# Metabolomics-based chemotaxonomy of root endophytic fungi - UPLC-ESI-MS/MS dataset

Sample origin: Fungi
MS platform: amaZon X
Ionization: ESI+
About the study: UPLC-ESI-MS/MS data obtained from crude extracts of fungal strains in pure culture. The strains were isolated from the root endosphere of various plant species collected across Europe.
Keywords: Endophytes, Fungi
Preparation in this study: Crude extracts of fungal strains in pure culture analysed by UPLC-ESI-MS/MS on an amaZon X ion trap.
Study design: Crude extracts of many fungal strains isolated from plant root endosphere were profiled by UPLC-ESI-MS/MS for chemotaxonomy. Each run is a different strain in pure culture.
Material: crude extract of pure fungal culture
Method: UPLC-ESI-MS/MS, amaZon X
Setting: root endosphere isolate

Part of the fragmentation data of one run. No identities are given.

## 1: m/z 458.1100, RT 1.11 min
strong (>30%): 384.050 441.103 385.049
medium (5-30%): 367.066 366.089 440.051 439.078 304.020 256.036 338.172 330.025 310.059 383.078 382.132 428.104 348.032 387.156 364.990 369.056 400.046 422.033 331.027 431.016 440.207 305.070 256.962
weak (<5%): 241.035 434.653

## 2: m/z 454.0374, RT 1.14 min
strong (>30%): 364.020 380.044
medium (5-30%): 365.000 436.044 381.062 301.994 363.025 362.078 437.010 435.007 382.020 238.052 256.000 434.095 438.062 364.739 301.105 328.002 257.024 365.943 330.003 365.174 391.100
weak (<5%): 268.167 248.947 254.027 240.981 360.042

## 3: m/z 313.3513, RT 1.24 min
strong (>30%): 109.081 257.193 297.007 138.971
medium (5-30%): 123.126 103.139 294.927 296.014 296.289 295.162 242.084 137.045 295.808 294.285 258.092 149.133 116.147 251.934 297.772 239.192 135.084 210.993 271.889 113.022 173.200 165.116 281.942 175.147

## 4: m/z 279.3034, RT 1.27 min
strong (>30%): 180.097 218.977
medium (5-30%): 208.096 219.963 263.004 201.106 261.212 123.128 114.046 233.221 260.953 235.918 148.985 232.898 113.053 148.005 262.137 236.984 168.084 237.990 173.076 223.959 245.241 252.113 139.022 243.235 244.177 181.116

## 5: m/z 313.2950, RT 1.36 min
strong (>30%): 257.282 137.076 239.126 257.046 255.884 220.928 267.901 235.893 298.102 195.100 119.053 294.947 310.241
medium (5-30%): 296.944 265.928 249.081 268.928 233.772 284.022 254.023 292.897 294.135 291.969 141.047 277.171 126.053 135.005 300.960

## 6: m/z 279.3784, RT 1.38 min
strong (>30%): 180.056 219.030
medium (5-30%): 261.143 262.150 149.016 182.069 234.000 261.966 260.926 145.116 148.084 234.196 236.986 215.171 208.174 243.030 235.214 161.026 109.138 120.116 127.043 220.090 251.217 173.201 176.928 263.329 245.272 257.930

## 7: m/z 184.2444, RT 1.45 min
strong (>30%): 142.089
medium (5-30%): 128.089 165.099
weak (<5%): 143.068 166.089 124.116 159.970 167.046

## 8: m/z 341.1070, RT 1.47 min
strong (>30%): 304.122 324.120 323.118 329.272 285.166 266.766 265.232 129.032 299.085 182.136 300.956 322.248 282.170 295.991 223.062 125.031 192.979 227.288 296.959 179.123 326.971 281.039 117.079 109.098 284.900 322.052 267.158 304.257

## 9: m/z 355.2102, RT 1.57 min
strong (>30%): 302.035
medium (5-30%): 273.018 303.115 305.068 336.129 337.073 283.991 300.998 299.037
weak (<5%): 312.904 338.149 322.152 309.875 339.006 317.982 267.092 324.968 332.990 226.834 298.098 303.948 276.273 339.185 274.018 306.884 246.165 316.897 341.232

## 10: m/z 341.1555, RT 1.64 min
strong (>30%): 303.147 322.939 324.258 322.049 223.053 195.147 323.274 317.913 109.991 318.928 285.304 111.117 293.991 326.874 303.984 277.989 249.053 276.961 240.090 112.991 109.085 184.115 327.717 324.045 326.084 207.993 265.218 229.002

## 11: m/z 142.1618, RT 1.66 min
strong (>30%): 125.103
medium (5-30%): 114.103

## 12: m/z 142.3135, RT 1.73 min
strong (>30%): 123.117 114.017
medium (5-30%): 124.052 126.021 131.928

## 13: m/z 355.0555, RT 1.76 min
strong (>30%): 302.043
medium (5-30%): 303.050 337.034 273.023 336.079 301.034 280.918 284.104 274.120 336.309 307.148 338.050 319.116
weak (<5%): 240.084 345.084 321.891 235.866 308.052 310.151 313.168 258.992 319.960 325.853 332.928 333.839 318.132 299.114 337.742

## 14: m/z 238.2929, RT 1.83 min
strong (>30%): 206.061 118.053
medium (5-30%): 195.028 219.117 176.972 192.026 213.796 193.180 122.951 220.203 178.959 150.014 209.928 163.115 218.904
weak (<5%): 175.935 149.081 195.913 142.011 214.818 176.092 151.115 207.043 201.209 209.086 111.022 154.958 221.184

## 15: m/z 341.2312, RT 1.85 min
strong (>30%): 322.005 165.107 137.123 285.195 301.005 304.281 298.905 323.035 317.875 123.081 303.866 325.034 223.084 205.022 322.195 139.067 109.027 265.260 324.034 255.741 338.772 187.970 307.346
medium (5-30%): 284.146 180.053 117.116 212.209 312.023

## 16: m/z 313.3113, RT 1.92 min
strong (>30%): 257.224 137.180 295.986 296.362 123.088 250.928 294.943 135.082
medium (5-30%): 251.984 294.079 258.262 113.084 286.942 261.959 157.116 310.772 117.136 239.261 132.897 125.102 212.022 238.866 256.875 294.261 298.897 187.115 181.214 187.866

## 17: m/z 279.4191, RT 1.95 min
strong (>30%): 180.026 219.038 261.104
medium (5-30%): 182.034 220.020 235.000 221.084 243.171 149.068 201.045 225.149 260.277 262.081 173.102 163.083 185.115 257.963 257.303 184.115 262.905 162.115 205.070 197.115 188.111 185.991 260.053 208.079 153.095

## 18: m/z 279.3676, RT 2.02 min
strong (>30%): 219.034 180.027 262.054 263.173
medium (5-30%): 260.046 153.086 251.880 217.075 233.996 219.902 275.022 220.109 260.990 189.930 201.006 182.022 235.075 178.117 150.959 244.933 223.928 261.221 191.053 243.241 252.897 179.092 111.074 259.186

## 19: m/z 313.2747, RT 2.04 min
strong (>30%): 123.136 294.153 137.110 257.216 239.082 295.994 277.079 255.053 206.179 253.926
medium (5-30%): 313.275 286.999 252.086 211.053 236.990 203.178 168.928 243.966 268.017 269.963 221.134 188.084 267.139 264.036 304.897 159.178 240.121

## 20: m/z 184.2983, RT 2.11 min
strong (>30%): 142.091
medium (5-30%): 128.086 167.062 165.084 166.051
weak (<5%): 159.909 124.009

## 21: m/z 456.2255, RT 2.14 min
strong (>30%): 438.073 439.070
medium (5-30%): 437.073 363.038 421.078 420.049 364.073
weak (<5%): 382.026 365.029 383.073 236.969 255.001 440.091 393.079 338.112 366.075 327.986 434.932 392.108 237.979 425.177 326.942 393.942 329.019 275.093

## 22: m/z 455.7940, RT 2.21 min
strong (>30%): 438.081 362.034 436.089 439.046
medium (5-30%): 437.098 326.066 362.995 235.986 328.015 254.005 364.104 391.071 420.062 393.071 421.080 382.014 236.947 327.025 331.015 329.104
weak (<5%): 365.027 393.951 382.998 418.074 344.057 238.057 425.052 274.105

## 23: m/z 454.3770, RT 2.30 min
strong (>30%): 362.051 438.092 436.056 238.092 437.020 236.006 328.042 325.998
medium (5-30%): 364.068 391.037 435.053 362.995 420.045 382.028 390.180 275.014 427.086 253.974 383.230 430.527 413.201 253.007 365.087 418.042 426.014 369.932 392.105 338.280

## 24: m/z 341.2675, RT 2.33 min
strong (>30%): 111.085 123.095 304.291 322.289 285.124 201.178 323.054 299.890 321.986 192.939 146.084 314.816 316.960 224.007 179.087 121.033 313.323 325.990 280.109 305.087 153.116 269.959 217.991 165.188 243.019 136.897 295.897 267.273

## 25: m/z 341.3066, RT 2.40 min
strong (>30%): 241.131 306.841 324.060 322.272 257.004 233.016 265.235 220.116 319.145 322.048 149.164 305.150 282.047 303.952 268.040 316.688 297.282 323.320 319.984 314.089 111.078 323.054 302.304 311.834 285.152 213.803 179.988 198.053

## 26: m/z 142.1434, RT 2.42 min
strong (>30%): 114.959
medium (5-30%): 125.083

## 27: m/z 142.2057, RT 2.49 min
strong (>30%): 123.052 124.115 125.084
medium (5-30%): 114.017

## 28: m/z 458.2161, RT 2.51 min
strong (>30%): 384.061 413.086
medium (5-30%): 385.102 440.111 441.114 304.050 394.187 429.993 310.053 338.139 431.052 395.012 384.309 366.048 434.812 330.029 442.055 255.944 426.812 345.819 419.941 431.763 367.101 421.428 441.369 432.183 431.407 436.534

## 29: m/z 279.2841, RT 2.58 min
strong (>30%): 180.052 260.028 219.000 235.042 243.073 201.024
medium (5-30%): 261.071 219.928 137.115 224.992 158.010 276.715 194.945 234.045 272.089 249.927 215.100 255.069 205.145 261.978 188.041 263.100 163.183 234.235 252.147 143.959 152.955 149.017

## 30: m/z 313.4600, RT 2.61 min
strong (>30%): 257.138 123.128 109.126 103.076 295.042 294.204 239.225 295.796
medium (5-30%): 286.023 288.108 239.959 188.865 297.106 227.956 248.084 240.959 250.897 281.979 268.054 296.101 300.973 287.022 252.928 284.022 223.023 212.936 254.924 112.148

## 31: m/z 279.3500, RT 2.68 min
strong (>30%): 180.034 218.990
medium (5-30%): 234.028 262.060 163.178 243.116 260.027 236.142 131.052 244.189 208.195 268.991 238.152 223.133 245.102 157.992 134.959 259.153 241.803 261.147 263.990 149.067 233.078 277.210 259.728 263.187 209.143 217.752

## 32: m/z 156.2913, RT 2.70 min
strong (>30%): 112.922 121.053 137.052 136.115 109.147 137.926

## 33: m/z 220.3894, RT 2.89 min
strong (>30%): 161.056 202.000 202.985 190.017 201.044
medium (5-30%): 170.960 122.053 158.897 202.242 172.928 175.022 129.991 203.163 145.115 160.146
weak (<5%): 148.142 192.074

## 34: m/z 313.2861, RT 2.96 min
strong (>30%): 257.221 255.087 294.044 123.103 270.925 188.125 177.019
medium (5-30%): 145.148 109.098 239.182 191.085 302.990 296.057 236.990 282.976 248.928 269.018 281.811 252.140 242.303 268.087 294.745 289.344 205.897 262.084 296.248 309.022 177.803

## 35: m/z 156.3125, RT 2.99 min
strong (>30%): 137.053 124.087 137.938 113.991 112.146 122.960
medium (5-30%): 129.017 100.861

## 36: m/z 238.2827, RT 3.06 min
strong (>30%): 206.071
medium (5-30%): 219.109 118.112 220.092 177.095 220.954 201.029 159.186 206.902 125.167 191.998 138.928 163.053 147.022
weak (<5%): 208.928 190.925 173.116 203.124 211.773 195.085 196.965 222.958 221.271 110.114 213.872 178.928 207.071 135.116

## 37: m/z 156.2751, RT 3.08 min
strong (>30%): 146.147 132.926 111.147 122.878 138.084 137.086

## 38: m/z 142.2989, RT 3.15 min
strong (>30%): 124.247
medium (5-30%): 113.955 125.760

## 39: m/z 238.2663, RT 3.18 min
strong (>30%): 206.076
medium (5-30%): 219.013 195.086 223.009 221.043 207.070 118.066 192.159 216.907 192.984 155.053 151.084 149.137 219.979 191.028 102.115 177.062
weak (<5%): 201.076 162.054 133.084 176.828 207.897 217.839 227.958 156.989

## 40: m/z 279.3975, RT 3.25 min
strong (>30%): 261.116 218.979 219.954 135.035 234.988 180.075 249.958 220.998 242.974 257.148 201.070 122.161 146.928 261.979 237.023
medium (5-30%): 197.022 125.090 128.955 251.029 181.959 165.121 169.022 147.973 149.169 217.926 183.197 204.873 209.080

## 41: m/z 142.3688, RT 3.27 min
strong (>30%): 140.022 124.080 131.991 115.022
medium (5-30%): 114.032

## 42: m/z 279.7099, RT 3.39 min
strong (>30%): 219.029 180.020 234.938 220.013 260.028 205.962
medium (5-30%): 201.050 262.003 244.084 110.095 261.083 245.071 262.954 250.046 255.751 220.904 123.959 263.230 264.058 175.941 258.959 238.855 248.946 202.010 203.139 144.991 165.058 235.927

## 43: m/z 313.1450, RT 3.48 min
strong (>30%): 296.049 270.944 240.119 266.105 169.080 123.106 257.204 296.955 297.914 221.241 294.080 154.181 284.149 296.678 251.947 267.025 230.213 295.248 277.022 295.054 278.111 142.022 145.022 295.709
medium (5-30%): 273.017 229.169 301.994 254.931

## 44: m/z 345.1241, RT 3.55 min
strong (>30%): 313.081
medium (5-30%): 327.087 169.100 314.045
weak (<5%): 328.169 326.142 170.009 283.071

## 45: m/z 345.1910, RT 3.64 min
strong (>30%): 313.091 327.117
medium (5-30%): 328.030 314.145 326.154 325.850 269.945 165.158 298.335 286.168 286.957 282.011 169.045 301.082 272.985
weak (<5%): 233.174 175.147 252.963 287.985 328.200 249.866 309.304 260.803 321.678 280.090 302.896 308.917 260.039

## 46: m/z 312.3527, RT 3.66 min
strong (>30%): 177.046 188.029 145.047
medium (5-30%): 178.022 146.081
weak (<5%): 175.027 295.168 188.879 189.095 288.796 206.184 292.978 277.057 294.033

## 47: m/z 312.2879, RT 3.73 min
strong (>30%): 177.039 188.036 145.076 293.103
medium (5-30%): 295.011 146.112 299.081 175.047 283.083 237.053 294.055 251.773 295.928 252.002 216.023 176.044 178.028 257.171 297.957 139.145 109.117 165.209 133.076 199.085 253.022 179.049 284.709 111.101

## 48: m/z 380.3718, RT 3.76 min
strong (>30%): 268.065 136.079 362.170 230.073
medium (5-30%): 363.125 199.109 248.109 334.052 335.055 354.900 345.047 269.117 343.056 231.100 323.068 226.147 309.201 361.120 369.305 254.173 352.962 250.083 362.818
weak (<5%): 203.147 267.076 358.428 186.952 318.147

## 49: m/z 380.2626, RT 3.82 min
strong (>30%): 268.043 136.099 230.075 362.084 248.142
medium (5-30%): 363.067 361.100 269.016 219.026 324.065 249.078 321.114 231.116 334.100 337.042 344.238 301.713 312.011 319.150 148.056 343.205 271.040 316.960 365.178 378.717 251.006 199.950 359.428

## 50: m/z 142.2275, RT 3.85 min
strong (>30%): 114.112 125.107 108.102
medium (5-30%): 123.925

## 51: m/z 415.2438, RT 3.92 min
strong (>30%): 177.074 133.097 397.119 221.108 371.172
medium (5-30%): 327.156 396.135 379.040 399.157 398.127 380.196 351.064 283.092 370.071 359.149 391.180 187.203 345.039 312.241 378.002 234.018 284.046 221.751 392.682 267.022 346.209 357.026 317.071
